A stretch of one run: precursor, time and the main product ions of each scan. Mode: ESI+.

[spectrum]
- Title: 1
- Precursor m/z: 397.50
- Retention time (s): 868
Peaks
1) pk 55.055 38
2) pk 59.061 1000
3) pk 65.039 43
4) pk 67.054 34
5) pk 69.070 80
6) pk 79.059 62
7) pk 81.041 50
8) pk 81.077 35
9) pk 91.059 262
10) pk 96.085 41
11) pk 105.071 127
12) pk 109.065 39
13) pk 113.060 153
14) pk 114.091 86
15) pk 115.075 70
16) pk 119.049 589
17) pk 119.060 80
18) pk 120.053 53

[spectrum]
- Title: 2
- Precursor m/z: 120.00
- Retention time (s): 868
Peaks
1) pk 55.055 154
2) pk 58.029 142
3) pk 58.065 531
4) pk 59.049 348
5) pk 59.061 166
6) pk 59.073 427
7) pk 60.045 362
8) pk 62.929 107
9) pk 65.039 158
10) pk 67.054 119
11) pk 69.034 116
12) pk 69.070 113
13) pk 79.059 124
14) pk 81.077 98
15) pk 91.059 371
16) pk 98.988 1000
17) pk 100.079 267
18) pk 118.086 344

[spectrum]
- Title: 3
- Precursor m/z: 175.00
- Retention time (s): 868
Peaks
1) pk 55.055 134
2) pk 57.070 748
3) pk 59.061 117
4) pk 62.929 239
5) pk 64.927 114
6) pk 65.039 384
7) pk 67.054 110
8) pk 72.044 140
9) pk 83.093 135
10) pk 91.059 264
11) pk 102.094 708
12) pk 118.086 258
13) pk 119.049 1000
14) pk 135.044 128
15) pk 138.993 309
16) pk 140.991 148
17) pk 149.023 246
18) pk 158.154 312

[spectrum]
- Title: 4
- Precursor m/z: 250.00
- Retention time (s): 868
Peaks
1) pk 53.039 307
2) pk 55.055 349
3) pk 57.070 398
4) pk 59.061 1000
5) pk 65.039 570
6) pk 67.054 301
7) pk 69.070 277
8) pk 79.059 349
9) pk 81.077 332
10) pk 91.059 901
11) pk 93.074 326
12) pk 95.053 335
13) pk 95.090 355
14) pk 98.988 309
15) pk 109.101 254
16) pk 115.054 352
17) pk 119.049 873
18) pk 149.023 378

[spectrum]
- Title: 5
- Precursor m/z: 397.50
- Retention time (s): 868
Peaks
1) pk 55.055 38
2) pk 59.061 1000
3) pk 65.039 42
4) pk 67.054 34
5) pk 69.070 77
6) pk 79.059 60
7) pk 81.041 54
8) pk 81.077 35
9) pk 91.059 279
10) pk 96.085 47
11) pk 105.071 105
12) pk 109.065 40
13) pk 113.060 155
14) pk 114.091 86
15) pk 115.075 70
16) pk 119.049 569
17) pk 120.053 49
18) pk 322.249 33

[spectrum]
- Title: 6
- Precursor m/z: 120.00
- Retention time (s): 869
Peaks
1) pk 55.055 149
2) pk 58.029 109
3) pk 58.065 583
4) pk 59.049 454
5) pk 59.061 137
6) pk 59.073 455
7) pk 60.045 382
8) pk 62.929 85
9) pk 65.039 161
10) pk 67.054 104
11) pk 69.034 90
12) pk 69.070 109
13) pk 79.059 118
14) pk 81.077 89
15) pk 91.059 370
16) pk 98.987 1000
17) pk 100.079 220
18) pk 118.086 347

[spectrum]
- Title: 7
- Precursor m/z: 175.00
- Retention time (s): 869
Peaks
1) pk 55.055 177
2) pk 57.070 888
3) pk 59.061 132
4) pk 62.929 341
5) pk 64.927 157
6) pk 65.039 439
7) pk 72.044 139
8) pk 81.077 137
9) pk 83.093 137
10) pk 91.059 272
11) pk 102.094 828
12) pk 118.086 260
13) pk 119.049 1000
14) pk 135.044 143
15) pk 138.993 312
16) pk 140.991 135
17) pk 149.023 277
18) pk 158.154 328

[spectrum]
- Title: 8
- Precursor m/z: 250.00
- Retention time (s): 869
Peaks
1) pk 53.039 279
2) pk 55.055 336
3) pk 57.070 399
4) pk 59.061 1000
5) pk 65.039 523
6) pk 67.054 296
7) pk 69.070 238
8) pk 79.059 344
9) pk 81.077 326
10) pk 91.059 817
11) pk 93.074 327
12) pk 95.053 327
13) pk 95.090 354
14) pk 98.988 281
15) pk 107.087 223
16) pk 115.054 316
17) pk 119.049 733
18) pk 149.023 320

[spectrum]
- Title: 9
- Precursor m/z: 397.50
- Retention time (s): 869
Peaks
1) pk 55.055 37
2) pk 59.061 1000
3) pk 65.039 48
4) pk 67.054 36
5) pk 69.070 77
6) pk 79.059 65
7) pk 81.041 47
8) pk 81.077 36
9) pk 91.059 249
10) pk 96.085 46
11) pk 105.071 87
12) pk 109.065 37
13) pk 113.060 152
14) pk 114.091 85
15) pk 115.075 66
16) pk 119.049 496
17) pk 119.060 73
18) pk 120.052 44

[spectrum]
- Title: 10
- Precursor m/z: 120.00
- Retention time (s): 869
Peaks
1) pk 55.055 151
2) pk 58.029 103
3) pk 58.065 625
4) pk 59.049 415
5) pk 59.061 151
6) pk 59.073 482
7) pk 60.045 408
8) pk 62.929 117
9) pk 65.039 163
10) pk 67.054 118
11) pk 69.034 102
12) pk 69.070 120
13) pk 79.059 119
14) pk 81.077 97
15) pk 91.059 340
16) pk 98.987 1000
17) pk 100.079 228
18) pk 118.086 375

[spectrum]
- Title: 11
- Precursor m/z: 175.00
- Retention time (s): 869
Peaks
1) pk 55.055 156
2) pk 57.070 753
3) pk 59.061 141
4) pk 62.929 327
5) pk 64.927 154
6) pk 65.039 409
7) pk 72.044 130
8) pk 81.077 148
9) pk 83.093 154
10) pk 91.059 269
11) pk 102.094 693
12) pk 118.086 292
13) pk 119.049 1000
14) pk 135.044 131
15) pk 138.993 368
16) pk 140.991 168
17) pk 149.023 255
18) pk 158.154 279

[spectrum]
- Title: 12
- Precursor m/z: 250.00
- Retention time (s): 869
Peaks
1) pk 53.039 230
2) pk 55.055 312
3) pk 57.070 388
4) pk 59.061 1000
5) pk 65.039 435
6) pk 67.054 272
7) pk 69.070 222
8) pk 79.059 329
9) pk 81.077 301
10) pk 91.059 708
11) pk 93.074 305
12) pk 95.053 304
13) pk 95.090 368
14) pk 98.988 252
15) pk 109.101 229
16) pk 115.054 300
17) pk 119.049 575
18) pk 149.023 297

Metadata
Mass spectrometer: Q Exactive HF-X
Run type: blank
Dataset: MCOH LC-Orbitrap HRMS ESI- WSOC Dataset
